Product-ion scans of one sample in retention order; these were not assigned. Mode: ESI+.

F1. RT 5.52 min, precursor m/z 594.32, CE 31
mz,intensity
576.96,100
289.06,57
432.98,21
361.02,18
505.05,12
288.38,10
216.30,8
217.05,6
561.52,5

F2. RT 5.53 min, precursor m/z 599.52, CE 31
mz,intensity
580.99,100
599.46,77
404.82,21
589.86,17
351.91,16
508.27,14
254.01,13
581.74,13
314.76,11
539.46,10
576.08,9
323.19,9
302.44,9
566.26,9
567.27,9
541.75,8
569.17,7
509.53,7
479.49,7
555.95,6
413.40,6
549.10,6
583.37,6
297.21,6
290.76,5
587.60,5
219.73,5
527.69,5
582.35,5
535.10,5
434.62,4
291.98,4
188.21,4
452.03,4
546.39,4
248.63,4

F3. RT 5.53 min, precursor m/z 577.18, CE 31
mz,intensity
559.31,100
544.59,70
558.40,64
520.45,44
530.12,43
253.07,40
545.41,40
265.37,36
517.16,26
317.83,21
386.25,21
543.62,19
285.24,18
548.88,18
547.42,17
518.62,17
525.25,16
533.81,14
515.89,14
546.56,14
458.53,14
509.43,13
359.63,13
563.27,13
435.63,13
560.07,13
394.24,12
386.92,12
560.84,12
557.37,11
247.43,11
345.44,11
380.99,11
459.40,11
501.61,11
327.48,10

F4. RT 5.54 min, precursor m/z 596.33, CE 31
mz,intensity
578.02,100
288.96,32
577.09,31
289.92,24
433.97,15
361.01,9
362.09,9
506.05,8
433.08,7
216.86,7
505.30,6
288.30,5

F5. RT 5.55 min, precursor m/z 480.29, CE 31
mz,intensity
462.12,100
339.32,96
419.13,10
447.12,5

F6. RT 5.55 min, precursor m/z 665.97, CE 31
mz,intensity
633.35,100
647.44,90
603.88,74
648.31,71
604.98,63
649.03,48
485.15,40
608.22,35
339.43,33
644.20,32
665.71,30
609.15,27
341.31,24
646.50,22
605.97,22
323.38,22
581.31,22
632.27,22
620.85,21
551.75,20
519.23,20
514.76,20
505.48,20
634.48,18
431.20,18
385.05,18
607.37,18
581.97,17
637.58,16
653.36,15
555.81,15
270.89,15
585.40,15
578.33,14
348.74,14
472.22,14

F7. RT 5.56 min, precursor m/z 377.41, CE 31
mz,intensity
359.08,100
344.32,38
345.10,37
209.18,35
368.31,26
341.00,25
166.05,22
358.21,21
130.99,17
348.49,17
303.08,16
264.30,14
191.39,13
315.94,13
353.34,12
377.37,12
321.34,12
327.25,12
123.18,11
161.08,11
290.97,10
308.51,10
363.52,10
347.27,9
208.00,9
349.13,9
361.36,9
226.26,8
263.11,8
220.18,8
360.03,7
360.70,7
317.29,7
331.22,7
333.12,6
149.06,6

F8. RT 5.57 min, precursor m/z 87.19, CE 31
mz,intensity
55.06,100
69.07,59
57.11,11

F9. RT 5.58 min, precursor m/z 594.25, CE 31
mz,intensity
577.19,100
288.99,60
432.91,25
360.99,20
576.38,18
561.51,18
505.05,12
216.89,12
288.34,11
560.58,7
562.44,5

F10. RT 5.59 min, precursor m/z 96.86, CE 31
mz,intensity
55.15,100
69.07,14
79.00,10
67.11,7
96.80,6

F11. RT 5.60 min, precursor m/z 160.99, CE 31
mz,intensity
129.02,100
128.27,9
143.04,7
117.08,6

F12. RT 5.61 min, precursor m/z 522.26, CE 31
mz,intensity
504.93,100
289.10,33
293.21,29
503.34,15
216.92,11
432.72,11
208.22,10
504.19,9
288.45,9
209.21,8
522.62,8
489.37,8
361.08,6
490.44,5
216.07,4

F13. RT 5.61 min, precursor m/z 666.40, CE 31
mz,intensity
288.87,100
649.19,91
433.05,36
360.94,29
648.48,28
505.02,22
576.92,19
369.47,12
504.39,10
432.24,9
217.00,8
360.14,8
216.31,7
431.45,4
575.77,4

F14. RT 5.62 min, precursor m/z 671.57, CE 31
mz,intensity
303.23,100
369.36,11
653.23,10
638.61,6
652.42,5
304.30,5
621.11,4

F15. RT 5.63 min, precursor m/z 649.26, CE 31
mz,intensity
647.63,100
373.39,43
321.33,34
632.12,34
616.56,31
604.48,26
589.52,25
634.77,24
649.55,24
395.44,20
629.57,19
602.03,19
282.93,19
605.71,18
590.35,17
630.22,17
369.41,16
601.38,16
365.25,16
617.57,14
481.40,14
335.33,12
615.89,11
594.02,10
352.86,10
631.05,10
312.98,10
591.84,9
491.34,9
293.28,9
470.99,8
632.96,8
565.44,8
618.52,8
622.05,8
586.92,7

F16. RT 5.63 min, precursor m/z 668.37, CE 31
mz,intensity
650.07,100
288.95,41
289.90,34
649.44,21
433.89,18
505.96,16
360.90,14
361.88,14
432.97,13
504.95,11
216.84,8
577.39,8
578.07,8
432.24,5
288.23,5

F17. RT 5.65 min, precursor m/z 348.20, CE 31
mz,intensity
331.10,100
222.96,25
330.44,20
329.21,19
305.18,14
277.24,13
315.17,13
317.24,12
297.15,10
343.23,10
299.16,9
321.25,9
265.19,9
293.25,8
291.26,7
289.37,7
273.13,6
133.28,5
303.27,5
189.14,5
307.20,5
173.12,5
278.84,5
301.01,5
163.22,5
319.35,5
203.21,5
135.08,5
255.28,5
179.02,5
263.14,5
261.30,4
310.58,4
251.08,4

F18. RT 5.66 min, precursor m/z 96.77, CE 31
mz,intensity
69.23,100
55.09,68
79.27,30
70.22,17
80.21,10
67.22,5

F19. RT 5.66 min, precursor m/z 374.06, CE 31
mz,intensity
341.18,100
357.23,93
355.30,50
345.23,42
313.09,34
359.01,20
187.19,19
299.16,18
347.26,17
356.44,16
339.69,16
342.40,16
358.15,16
281.13,14
301.33,14
303.28,14
261.24,11
343.08,10
237.11,10
293.26,10
311.87,10
349.69,9
215.39,9
133.10,8
331.24,8
181.38,8
317.54,8
173.30,8
275.13,7
196.65,7
259.46,7
297.28,7
315.27,7
284.17,7
245.04,7
273.16,7

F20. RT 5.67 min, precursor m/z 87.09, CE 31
mz,intensity
55.08,100
69.04,56
57.20,7

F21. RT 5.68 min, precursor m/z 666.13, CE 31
mz,intensity
647.66,100
633.40,75
648.67,52
604.78,32
646.90,29
609.23,24
604.10,24
634.30,20
607.24,20
591.56,20
385.20,19
649.79,17
319.16,15
653.82,15
602.98,15
605.54,14
635.26,14
613.40,13
360.57,12
601.54,12
619.42,11
582.87,11
411.23,10
485.16,10
477.37,10
623.41,10
537.57,10
622.60,10
408.66,9
629.56,9
288.91,9
500.49,9
407.74,9
587.92,9
320.23,8
567.69,8

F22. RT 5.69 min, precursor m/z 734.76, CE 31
mz,intensity
701.52,100
703.47,60
715.54,55
716.81,53
702.43,52
675.23,30
687.39,26
717.69,25
670.41,24
689.49,22
669.56,22
661.37,21
589.55,20
718.56,18
633.73,17
466.41,17
604.16,17
671.29,16
677.42,15
674.45,15
471.52,14
319.23,14
365.46,14
519.62,13
690.46,12
583.71,12
647.58,12
631.51,12
588.35,12
607.55,12
682.92,12
591.52,11
704.77,11
473.20,11
407.45,11
734.67,11

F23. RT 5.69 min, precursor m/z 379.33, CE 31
mz,intensity
361.03,100
288.84,31
360.38,21
144.98,19
362.05,17
347.33,17
346.48,13
216.80,8

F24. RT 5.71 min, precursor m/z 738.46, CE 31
mz,intensity
288.96,100
721.09,97
433.04,47
505.01,43
360.82,42
577.08,19
649.04,16
288.33,14
432.10,13
720.30,9
503.48,8
648.30,8
504.23,7
359.98,7
576.30,7
216.58,5

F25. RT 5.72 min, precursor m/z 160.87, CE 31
mz,intensity
129.09,100
143.08,12
127.96,10
117.02,10
142.14,4

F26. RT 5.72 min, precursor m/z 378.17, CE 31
mz,intensity
360.95,100
216.63,28
288.89,24
181.03,16
145.05,15
225.23,12
360.32,12
346.22,9
260.65,8
189.05,7
261.35,6
359.41,5
345.18,5
347.21,5

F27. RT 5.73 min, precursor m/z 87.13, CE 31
mz,intensity
55.14,100
69.16,59
57.20,12

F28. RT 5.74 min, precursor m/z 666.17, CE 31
mz,intensity
647.58,100
633.05,98
648.71,89
633.98,87
603.79,80
632.25,78
634.71,69
607.11,67
605.45,66
608.77,61
604.62,60
596.96,48
577.68,48
635.62,45
609.40,40
483.11,39
409.51,39
625.07,38
619.37,36
463.27,34
520.17,34
353.22,33
637.50,32
381.41,32
369.59,31
661.17,31
491.29,30
565.55,30
539.55,30
616.26,30
391.54,28
561.68,27
335.42,24
620.61,24
551.62,24
288.87,24

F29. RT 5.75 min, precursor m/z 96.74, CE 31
mz,intensity
79.13,100
55.13,47
69.34,26

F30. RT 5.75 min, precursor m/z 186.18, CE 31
mz,intensity
110.08,100
167.10,88
169.04,75
153.10,61
168.29,51
154.09,18
123.04,17
139.11,16
155.00,15
126.08,14
111.14,13
140.28,12
157.11,12
141.19,10
124.95,10
150.37,8
151.13,8
127.17,7
159.07,7
143.08,6
156.26,6
158.05,5
116.19,5
131.21,5
149.16,4
129.13,4

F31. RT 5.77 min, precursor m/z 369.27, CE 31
mz,intensity
243.20,100
161.12,65
257.32,63
287.24,55
259.26,53
233.25,53
215.18,51
203.17,48
135.21,47
189.12,46
147.18,44
175.21,38
273.27,36
229.28,36
149.18,30
247.35,24
217.22,20
219.28,20
163.19,17
245.30,16
201.23,16
133.16,14
205.20,14
313.24,14
271.26,12
121.09,12
187.19,11
123.15,11
285.31,11
179.22,11
159.23,10
261.31,9
165.13,9
119.15,8
109.23,8
177.20,8

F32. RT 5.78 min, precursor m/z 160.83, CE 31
mz,intensity
129.02,100
128.09,12
143.08,11
117.03,8
142.04,4

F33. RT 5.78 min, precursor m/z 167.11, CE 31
mz,intensity
134.95,100

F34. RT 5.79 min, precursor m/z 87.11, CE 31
mz,intensity
55.10,100
69.10,50
57.10,7

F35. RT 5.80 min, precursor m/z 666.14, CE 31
mz,intensity
647.00,100
634.41,76
648.61,73
603.84,62
647.74,58
633.24,58
604.77,57
594.83,40
327.22,40
383.39,34
629.35,33
485.16,31
323.58,31
664.62,30
605.71,30
665.80,29
345.25,27
609.54,26
409.20,25
419.51,24
381.18,23
649.37,21
503.86,21
622.05,20
602.53,20
463.44,20
382.22,20
614.91,19
636.00,18
309.10,18
637.19,18
297.09,17
631.65,17
269.34,17
410.37,16
411.31,16

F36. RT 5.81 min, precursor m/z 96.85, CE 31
mz,intensity
55.13,100
69.25,62
79.10,14
67.02,11
68.09,9
97.24,8

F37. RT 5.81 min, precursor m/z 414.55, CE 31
mz,intensity
301.15,100
381.21,38
371.34,35
295.32,30
302.23,28
369.35,23
395.26,19
387.24,13
311.22,13
382.25,12
354.10,10
367.23,9
383.32,9
170.97,9
384.95,9
327.12,8
396.16,8
355.31,7
189.08,7
313.18,7
397.03,6
352.54,6
370.72,6
296.32,6
243.28,5
312.40,5
377.26,5
344.30,5
341.26,4
299.39,4
321.34,4
359.33,4
157.06,4
256.70,4

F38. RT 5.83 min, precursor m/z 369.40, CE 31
mz,intensity
243.29,100
161.23,79
233.22,72
257.22,64
135.10,62
189.19,62
259.24,62
287.22,61
203.17,59
215.17,59
175.21,52
147.17,46
273.34,46
229.29,40
149.19,35
247.28,27
217.24,26
163.22,25
245.23,23
201.22,22
219.18,21
285.28,20
205.29,20
313.45,16
119.15,16
179.14,15
133.17,15
121.22,14
271.21,14
299.20,11
123.13,11
177.16,10
159.23,10
258.64,10
109.23,9
187.17,9

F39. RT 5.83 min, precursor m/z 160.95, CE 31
mz,intensity
129.03,100
143.12,6
128.11,6
117.03,5

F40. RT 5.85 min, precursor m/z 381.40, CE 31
mz,intensity
363.18,100
349.25,91
348.30,45
350.51,28
335.22,23
336.54,17
200.29,16
283.28,14
139.21,14
345.13,14
373.05,14
339.31,13
260.76,12
305.36,12
351.47,11
309.61,11
213.20,9
354.60,9
322.08,8
325.48,8
176.18,8
210.06,8
340.21,8
163.38,7
321.11,7
310.86,7
263.35,7
239.38,7
249.35,6
317.55,6
267.12,6
235.17,6
296.48,5
177.13,5
324.85,5
308.27,5

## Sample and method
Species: Rattus norvegicus
MS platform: Thermo Q Exactive Orbitrap
Sample: material: brain tissue; method: positive mode, reversed phase C18-PFP; chromatography: Reversed phase; ACE Excel 2 C18-PFP (100 x 2.1mm, 2um)
Data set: Cocaine administration and withdrawal
